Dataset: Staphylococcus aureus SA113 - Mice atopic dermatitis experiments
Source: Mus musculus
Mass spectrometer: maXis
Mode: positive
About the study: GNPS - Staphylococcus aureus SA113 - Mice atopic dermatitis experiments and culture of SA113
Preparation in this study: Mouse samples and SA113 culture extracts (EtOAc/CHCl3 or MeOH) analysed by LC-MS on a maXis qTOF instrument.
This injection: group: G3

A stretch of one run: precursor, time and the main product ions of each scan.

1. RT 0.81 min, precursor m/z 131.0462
86.095;21.5
88.012;17.3
95.070;10.3
103.057;49.4
113.060;15.9
131.048;100.0

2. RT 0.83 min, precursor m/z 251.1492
120.084;2.0
131.056;6.7
174.057;6.2
179.130;4.3
187.025;2.2
193.124;4.3
208.023;6.5
235.159;3.4
247.857;2.2
251.148;100.0

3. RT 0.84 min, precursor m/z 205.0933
118.071;18.3
128.952;11.1
134.079;11.5
144.074;9.3
146.060;17.4
181.001;11.1
187.136;30.1
188.068;100.0
189.078;17.9
205.091;39.8

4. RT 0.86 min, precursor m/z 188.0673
81.068;8.5
86.093;22.5
97.993;9.8
104.055;13.8
109.067;15.0
132.104;38.2
143.068;11.2
143.119;37.3
169.084;12.3
188.071;100.0

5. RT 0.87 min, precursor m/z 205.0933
86.094;7.0
99.080;6.2
134.104;8.4
142.094;6.4
144.079;6.8
146.055;21.2
159.091;18.6
188.071;100.0
189.075;13.4
205.097;32.7

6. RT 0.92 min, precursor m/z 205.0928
146.059;16.4
188.071;100.0
189.072;10.6

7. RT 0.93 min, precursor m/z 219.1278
109.015;36.1
130.090;54.1
132.104;100.0
133.096;39.1
156.075;37.6
161.987;41.3
171.086;51.1
173.133;81.2
183.101;81.2
201.122;52.6

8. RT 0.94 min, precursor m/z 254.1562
167.116;6.5
194.129;9.2
195.112;100.0
196.115;9.2
237.138;4.9

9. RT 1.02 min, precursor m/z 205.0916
146.060;5.0
188.070;100.0
189.073;11.1

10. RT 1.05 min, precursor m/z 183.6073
86.094;76.8
110.071;79.1
116.070;37.7
138.065;17.1
141.952;20.3
156.048;19.4
159.973;100.0
165.097;17.4
166.060;48.4
167.107;38.5

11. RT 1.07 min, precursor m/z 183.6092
86.097;100.0
110.069;60.8
111.061;26.1
114.994;26.6
123.114;30.6
131.972;26.6
141.955;41.4
159.971;56.8
160.969;41.4
178.102;26.6

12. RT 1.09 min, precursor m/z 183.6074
86.096;22.3
87.099;23.8
109.105;14.5
110.072;100.0
116.068;77.9
131.976;13.6
138.061;19.5
141.957;50.9
159.969;17.3
178.135;16.8

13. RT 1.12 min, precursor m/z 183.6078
86.089;55.8
110.073;71.0
111.081;41.3
115.960;52.2
116.042;50.7
116.067;53.6
137.028;42.7
156.076;74.6
159.972;76.1
165.090;100.0

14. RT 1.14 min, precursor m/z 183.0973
86.096;52.3
87.094;23.6
101.059;23.6
106.961;23.6
110.071;57.4
111.074;25.3
114.955;20.6
141.961;34.4
156.064;22.6
183.096;100.0

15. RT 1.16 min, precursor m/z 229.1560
86.097;14.6
97.064;2.3
132.101;2.3
181.083;2.4
183.113;8.0
185.162;3.3
210.154;2.9
211.110;4.8
213.114;4.8
229.153;100.0

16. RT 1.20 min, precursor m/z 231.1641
86.098;15.1
109.859;3.8
118.084;9.4
141.124;4.5
171.106;3.1
184.110;1.5
185.170;6.4
215.002;4.6
231.168;100.0

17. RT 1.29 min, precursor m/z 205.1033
132.075;5.1
144.081;5.6
146.058;14.4
188.070;100.0
189.071;12.3

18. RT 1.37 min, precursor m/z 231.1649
86.094;36.3
88.104;5.3
118.084;3.8
185.152;3.6
203.117;3.2
212.099;2.4
215.075;2.2
231.168;100.0

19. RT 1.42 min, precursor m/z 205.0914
146.061;9.1
188.071;100.0
189.076;10.2

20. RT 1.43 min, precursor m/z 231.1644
86.095;100.0
87.098;6.4
117.040;8.1
118.083;11.5
155.079;6.2
183.044;5.3
185.166;18.6
195.074;10.9
223.141;7.6
229.153;10.2

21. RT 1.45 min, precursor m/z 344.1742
102.057;17.3
116.069;99.2
118.089;23.5
183.100;55.0
184.103;27.8
199.109;23.5
201.119;29.0
227.106;21.9
229.117;100.0
231.157;13.7

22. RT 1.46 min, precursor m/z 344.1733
116.072;60.4
118.089;14.0
163.072;16.1
183.098;45.2
201.118;17.8
227.103;14.3
229.119;100.0
230.121;10.6
231.170;20.8
344.178;58.1

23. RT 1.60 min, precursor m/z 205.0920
146.061;4.8
188.070;100.0
189.074;11.2

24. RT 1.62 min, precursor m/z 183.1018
141.950;10.2
159.956;100.0
160.964;51.8
161.963;43.1
165.093;62.8
170.054;25.5
178.129;23.4

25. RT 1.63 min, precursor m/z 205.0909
146.062;8.7
188.071;100.0
189.076;10.8

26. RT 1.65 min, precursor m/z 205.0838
146.060;10.8
159.089;4.7
188.070;100.0
189.074;10.8

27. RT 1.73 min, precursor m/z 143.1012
101.058;6.8
103.020;9.1
107.087;18.3
124.085;7.6
125.097;100.0
126.096;6.1

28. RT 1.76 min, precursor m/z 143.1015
97.102;10.5
98.105;7.7
107.084;10.8
125.096;100.0
126.110;11.0

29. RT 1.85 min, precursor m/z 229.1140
84.044;11.9
86.094;12.6
101.058;7.6
115.062;7.1
116.069;27.0
118.086;38.5
157.118;6.1
183.114;100.0
184.116;11.0
211.112;18.6

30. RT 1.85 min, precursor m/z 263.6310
84.042;73.0
110.070;96.6
147.112;17.3
157.133;36.6
169.060;46.1
183.068;16.6
227.117;100.0
244.167;22.9
251.151;19.4
254.136;21.7
